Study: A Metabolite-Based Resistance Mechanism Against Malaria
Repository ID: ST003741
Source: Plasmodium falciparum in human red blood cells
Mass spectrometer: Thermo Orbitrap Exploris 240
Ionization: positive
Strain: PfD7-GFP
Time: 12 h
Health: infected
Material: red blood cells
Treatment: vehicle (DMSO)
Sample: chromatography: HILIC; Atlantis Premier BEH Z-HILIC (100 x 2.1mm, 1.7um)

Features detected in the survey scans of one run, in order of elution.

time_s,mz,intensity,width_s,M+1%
839,889.6448,6.9e4,10,-
840,324.0585,3.0e5,6,-
840,799.1588,1.5e5,9,-
840,469.0488,1.2e5,6,-
840,309.1651,1.1e5,8,-
840,798.3158,8.0e4,10,-
840,850.2802,7.8e4,5,-
840,892.2927,7.4e4,19,-
840,838.9975,6.1e4,6,-
841,346.0405,9.2e4,6,-
841,798.4212,7.6e4,18,-
841,885.6867,7.5e4,7,-
841,797.9994,6.2e4,8,-
842,721.1919,1.6e5,6,-
842,840.2771,1.1e5,11,-
842,844.4971,6.7e4,11,-
843,846.9420,6.2e4,13,-
844,796.7368,1.0e5,22,-
844,843.8338,1.5e5,10,-
844,796.1584,1.1e5,10,-
844,888.2907,8.5e4,28,-
844,74.0976,8.5e4,26,-
844,759.2519,8.0e4,7,-
844,838.2756,6.5e4,6,-
845,890.1170,9.3e4,9,-
845,896.7615,7.9e4,18,-
845,838.3306,7.1e4,7,-
845,887.9963,6.7e4,12,-
845,714.6415,6.4e4,15,-
845,888.8787,6.0e4,7,-
845,837.8860,5.9e4,7,-
846,797.5806,1.0e5,12,-
846,625.1143,7.6e4,7,-
846,892.8796,6.9e4,13,-
846,888.0572,6.1e4,8,-
846,896.8200,5.8e4,13,-
847,608.0878,5.5e5,7,18
847,841.7228,2.6e5,6,-
847,630.0696,1.4e5,7,-
847,721.4300,8.8e4,20,-
847,794.6297,8.2e4,6,-
847,800.3139,8.2e4,33,-
847,837.9412,8.2e4,7,-
848,893.9365,8.1e4,13,-
848,204.0862,8.0e4,7,-
848,838.6657,7.0e4,12,-
849,798.1567,1.1e5,14,-
849,721.3824,1.0e5,15,-
849,838.1071,6.8e4,7,-
849,805.7407,6.5e4,7,-
849,837.9954,6.3e4,11,-
850,240.1802,1.4e5,111,-
850,889.7034,1.2e5,6,-
850,844.3848,1.0e5,19,-
850,800.1567,9.6e4,8,-
850,841.9445,8.9e4,5,-
850,291.1294,8.5e4,6,-
850,850.2800,7.6e4,5,-
850,890.2920,6.4e4,11,-
851,319.1607,2.9e5,6,16
851,796.2617,1.1e5,6,-
851,896.4073,9.5e4,18,-
851,839.6649,8.8e4,6,-
851,797.8424,6.8e4,16,-
851,892.4097,6.1e4,18,-
851,462.1936,5.8e4,6,-
852,721.3346,1.0e5,18,-
852,858.2792,7.6e4,6,-
852,838.2764,7.4e4,7,-
852,794.0505,6.2e4,18,-
853,800.2078,8.7e4,16,-
853,794.9481,7.9e4,8,-
854,375.3211,1.4e5,43,-
854,796.4214,9.6e4,5,-
854,888.4105,8.3e4,7,-
854,794.7882,8.3e4,7,-
854,759.1496,7.2e4,6,-
854,887.1746,7.0e4,4,-
854,798.8921,6.3e4,11,-
855,842.1109,1.3e5,9,-
855,721.2389,1.3e5,6,-
855,889.5279,7.3e4,11,-
855,891.8212,6.7e4,22,-
855,844.2753,6.4e4,28,-
855,844.3301,6.2e4,24,132
856,798.2629,9.0e4,15,-
856,894.2910,8.9e4,15,-
856,794.2090,7.7e4,9,-
857,441.1102,1.8e5,6,-
857,842.7776,1.0e5,14,135
857,844.0558,9.9e4,6,-
857,842.9447,8.1e4,13,173
857,262.1393,6.9e4,6,-
857,204.1339,1.3e5,6,-
857,888.1151,9.0e4,9,-
857,840.8873,7.7e4,18,-
857,799.9972,6.9e4,17,-
857,846.3282,6.0e4,11,-
857,893.8183,5.6e4,9,-
858,721.1440,1.1e5,12,-
858,891.2950,8.8e4,4,-
858,838.0535,8.5e4,14,-
858,802.3664,7.7e4,15,-
859,759.6517,1.3e5,15,-
859,842.0552,9.3e4,13,-
859,802.3138,8.7e4,5,-
859,796.5267,7.5e4,8,-
860,844.7746,1.7e5,4,-
860,261.0366,1.1e5,20,-
860,796.3669,1.1e5,6,-
860,838.8855,9.8e4,12,-
860,846.8309,9.5e4,11,-
860,846.7208,9.4e4,11,-
860,842.0009,9.4e4,8,131
860,888.1733,9.2e4,8,-
860,840.7213,8.5e4,11,-
860,798.0526,7.8e4,11,-
860,895.4070,7.7e4,9,-
860,344.2273,7.2e4,322,-
860,843.0001,7.0e4,14,-
860,888.4684,6.7e4,4,-
861,800.0502,1.5e5,6,-
861,885.5202,1.4e5,5,-
861,887.5267,1.4e5,4,40
861,560.0779,6.4e4,9,-
861,758.2001,6.1e4,7,-
862,480.2606,1.2e5,10,74
862,891.8802,1.1e5,6,-
862,797.8946,9.5e4,30,-
862,796.4215,9.5e4,6,-
862,840.7773,8.7e4,14,-
862,758.3004,7.1e4,12,-
862,74.0977,7.0e4,17,-
862,855.7242,6.8e4,16,-
862,846.5532,6.7e4,18,-
863,842.8331,1.0e5,15,-
863,718.0106,9.9e4,11,-
863,843.2201,9.4e4,12,-
863,847.9437,7.1e4,7,-
864,687.0813,2.7e5,10,25
864,796.7901,2.3e5,10,-
864,893.5307,1.3e5,6,65
864,850.3354,1.2e5,5,-
864,73.9004,9.5e4,7,-
864,888.8809,9.0e4,6,-
864,838.6636,8.9e4,14,-
864,887.9990,7.7e4,13,-
864,891.7062,6.8e4,6,-
864,759.7017,6.5e4,13,-
864,462.1935,6.2e4,5,-
865,796.2110,1.5e5,5,-
865,888.4088,1.1e5,5,-
865,896.2342,7.9e4,8,-
865,837.3314,6.2e4,10,-
865,723.1915,6.1e4,8,-
866,799.1053,1.8e5,4,-
866,805.6878,1.3e5,8,-
866,893.9364,1.2e5,12,-
866,896.4087,1.1e5,15,-
866,891.5272,1.0e5,7,-
866,797.8421,9.6e4,17,-
866,893.4694,9.6e4,17,-
866,890.0571,8.5e4,24,-
866,278.0631,7.6e4,22,-
866,800.4201,6.9e4,11,-
867,234.1445,2.1e5,6,-
867,805.7939,1.0e5,9,-
867,797.6849,8.2e4,12,-
867,852.1391,5.8e4,10,-
867,309.2267,5.6e4,178,-
868,843.6113,3.3e5,27,-
868,757.0003,9.9e4,9,-
868,794.6826,7.5e4,13,-
868,721.2396,2.3e5,18,-
868,757.6014,2.1e5,7,-
868,796.7370,1.5e5,19,-
868,798.1572,1.4e5,19,-
868,797.5259,1.4e5,6,-
868,891.9982,1.1e5,23,-
868,124.0391,9.5e4,36,-
868,889.0558,8.3e4,5,-
868,798.6312,7.9e4,13,-
869,891.9399,1.9e5,17,-
869,796.2625,1.4e5,15,-
869,842.8889,1.3e5,17,-
869,331.1471,1.3e5,8,-
869,797.5805,1.3e5,25,-
869,891.2939,1.1e5,9,-
869,887.4087,1.0e5,6,-
869,805.6337,1.0e5,17,-
869,798.2105,9.2e4,10,-
869,590.8138,8.7e4,18,74
869,896.7613,8.4e4,27,-
869,839.1650,7.9e4,14,-
869,225.0155,7.7e4,19,-
869,844.1656,6.5e4,26,-
869,721.0487,6.1e4,8,-
870,896.2903,9.7e4,41,-
870,896.4667,9.6e4,21,-
870,796.6318,8.7e4,6,-
870,839.3866,8.7e4,11,-
870,798.9988,8.6e4,6,-
870,283.0184,6.7e4,28,-
871,759.4013,2.9e5,12,-
871,723.2396,1.6e5,6,-
871,723.3836,1.6e5,11,-
871,850.5581,1.1e5,9,-
871,842.1651,1.1e5,7,-
871,796.4747,8.7e4,6,-
871,837.8858,7.0e4,18,-
872,838.9972,1.8e5,6,-
872,887.3492,1.3e5,8,-
872,721.0962,9.9e4,12,-
872,891.4667,9.0e4,7,-
872,796.0512,8.8e4,9,-
872,891.7043,5.7e4,5,-
873,798.1059,1.4e5,18,-
873,846.7769,1.2e5,7,-
873,838.1085,1.2e5,13,-
873,796.4211,8.4e4,5,-
873,838.3316,7.3e4,27,-
874,843.8890,1.8e5,9,-
874,837.9974,1.4e5,12,-
874,894.2900,1.4e5,11,-
874,798.0522,1.4e5,10,-
874,840.1646,1.4e5,8,-
874,844.0558,1.3e5,12,-
874,794.0509,1.1e5,8,-
874,794.7871,9.5e4,13,-
874,794.9983,7.0e4,8,-
875,721.2869,2.4e5,6,-
875,843.9448,2.2e5,8,-
875,889.9983,1.5e5,13,-
875,887.1141,1.1e5,8,-
875,837.9402,8.3e4,16,-
875,892.7043,8.1e4,7,-
875,802.4723,6.5e4,7,-
876,841.7793,2.3e5,14,-
876,721.1912,1.9e5,13,-
876,841.8338,1.8e5,17,-
876,796.5267,1.4e5,11,-
876,757.6521,1.4e5,7,-
876,841.9997,1.3e5,11,-
876,843.0556,1.0e5,17,-
876,890.1164,1.0e5,30,-
876,795.9992,8.6e4,26,-
876,838.7214,8.1e4,10,-
876,896.8799,7.5e4,12,-
876,797.7368,6.8e4,11,-
877,723.2874,1.9e5,6,-
877,889.6456,1.7e5,29,-
877,892.6446,1.1e5,9,-
877,896.6450,1.0e5,12,-
877,779.8825,9.2e4,8,-
877,844.8310,9.1e4,14,-
877,840.8876,7.9e4,10,-
877,893.8193,7.2e4,21,-
877,889.1144,6.7e4,13,-
878,840.3879,1.7e5,24,-
878,794.8933,1.3e5,9,-
878,892.2928,1.0e5,26,-
878,837.6077,6.7e4,4,-
879,234.1809,2.1e5,7,-
879,886.4667,9.0e4,8,-
879,890.2925,8.7e4,9,-
879,797.6835,6.1e4,6,-
880,838.9432,1.7e5,8,-
880,838.1654,1.2e5,13,117
880,757.7025,1.1e5,14,-
880,894.1136,1.0e5,11,-
880,846.5528,7.7e4,13,-
880,837.3293,6.4e4,7,-
880,247.6575,5.8e4,9,-
881,891.6468,1.6e5,7,-
881,840.6660,1.5e5,46,-
881,843.1655,9.2e4,19,-
881,850.3919,9.2e4,16,-
881,721.5244,9.0e4,6,-
881,892.3520,8.8e4,31,-
881,896.8215,8.7e4,7,-
881,794.2595,8.0e4,17,-
881,234.1446,6.7e4,4,-
881,842.9435,1.2e5,19,-
881,840.8317,1.0e5,8,-
881,794.8411,9.9e4,18,-
881,889.0582,8.0e4,8,-
882,887.5270,8.8e4,15,-
882,891.5874,8.8e4,8,-
882,758.5006,8.1e4,10,-
882,758.1499,7.3e4,7,-
883,896.4679,1.4e5,8,-
883,846.9983,1.3e5,32,-
883,844.0009,1.1e5,31,68
883,887.4095,1.0e5,9,-
883,802.3133,9.0e4,12,-
883,802.2603,8.8e4,8,-
883,887.2859,8.4e4,7,-
883,839.8299,6.4e4,8,-
883,895.4657,6.2e4,6,-
884,342.1389,1.1e5,5,-
884,801.3670,6.5e4,10,-
885,844.3853,1.2e5,17,57
885,799.8937,9.4e4,10,-
885,887.4663,8.3e4,9,-
885,805.5277,7.8e4,7,-
886,846.8304,1.1e5,24,-
886,798.9992,1.0e5,16,-
886,837.8857,9.1e4,12,-
886,847.1089,8.8e4,29,-
886,892.4718,8.2e4,6,-
886,721.0478,8.1e4,7,-
886,885.5216,7.4e4,10,-
887,431.1016,3.7e5,6,-
887,800.3657,1.4e5,5,-
887,891.9396,1.4e5,21,-
887,449.0765,1.4e5,6,-
887,794.3152,1.2e5,28,-
887,886.2885,9.9e4,6,-
887,885.4645,8.2e4,6,-
887,562.3031,6.3e4,12,-
887,453.0836,6.1e4,5,-
888,194.1172,3.1e5,10,-
888,794.9989,1.1e5,31,-
888,843.2204,7.8e4,16,-
888,760.0967,7.2e4,6,-
888,838.5522,7.0e4,14,-
888,892.5875,6.4e4,6,-
889,798.0528,1.2e5,4,-
889,888.4678,8.3e4,15,-
890,759.1510,1.7e5,5,-
890,887.9967,1.4e5,13,-
890,837.2744,1.2e5,16,-
890,793.9969,1.0e5,12,-
890,799.7877,8.6e4,18,-
890,847.1636,7.7e4,11,-
891,800.1028,1.7e5,18,-
891,802.3655,9.6e4,9,-
891,837.9428,9.0e4,11,-
891,794.1039,8.3e4,23,-
892,688.5015,8.5e4,11,-
892,889.4688,7.9e4,14,-
892,894.6369,7.7e4,7,-
892,802.1550,6.8e4,5,-
892,896.0529,6.6e4,8,-
893,798.4211,1.4e5,7,-
893,723.2393,1.2e5,6,-
893,800.1556,1.0e5,27,-
893,798.5793,9.9e4,41,-
893,794.6834,8.6e4,26,-
893,845.7738,6.3e4,10,-
893,795.4708,5.8e4,5,-
894,891.9977,2.2e5,4,-
894,844.9418,1.1e5,10,-
894,798.9471,1.1e5,17,-
894,888.6474,9.7e4,14,-
894,888.9396,9.5e4,6,-
894,805.5292,8.4e4,9,-
894,143.9965,5.9e4,93,-
894,896.8218,5.7e4,11,-
894,891.8806,1.6e5,14,-
894,896.5255,1.5e5,26,-
894,846.6637,1.4e5,8,-
894,896.7616,1.3e5,6,-
894,798.5259,1.3e5,12,-
894,891.3529,1.2e5,17,-
894,714.6415,7.9e4,23,-
894,805.7413,7.6e4,8,-
894,850.5594,7.5e4,14,-
894,857.0673,6.1e4,11,-
895,840.4985,3.1e5,5,-
895,721.1918,2.3e5,7,-
895,842.9441,1.7e5,15,-
895,894.4075,1.5e5,5,-
895,839.6628,1.4e5,5,-
895,756.4487,1.3e5,13,-
895,794.8395,1.3e5,3,-
895,840.0531,1.2e5,11,-
895,794.2103,9.9e4,14,-
895,798.1045,9.2e4,6,-
895,798.6855,8.1e4,7,-
895,893.6475,7.2e4,8,-
896,840.7214,1.6e5,20,-
896,842.8330,1.6e5,32,-
896,758.4011,1.2e5,30,-
896,795.0512,9.8e4,6,-
896,885.5795,8.9e4,14,-
896,887.9379,7.3e4,18,-
896,836.4403,6.4e4,10,-
897,796.7363,1.5e5,18,-
897,838.2741,1.4e5,12,43
897,721.0490,1.3e5,6,-
897,802.4190,1.2e5,11,-
897,889.0578,9.6e4,18,-
897,389.1314,7.5e4,24,-
897,688.4560,7.4e4,7,-
897,893.7047,7.0e4,4,-
898,891.7034,1.3e5,18,-
898,846.8874,1.3e5,4,-
898,758.5995,8.5e4,9,-
898,894.4684,7.5e4,14,-
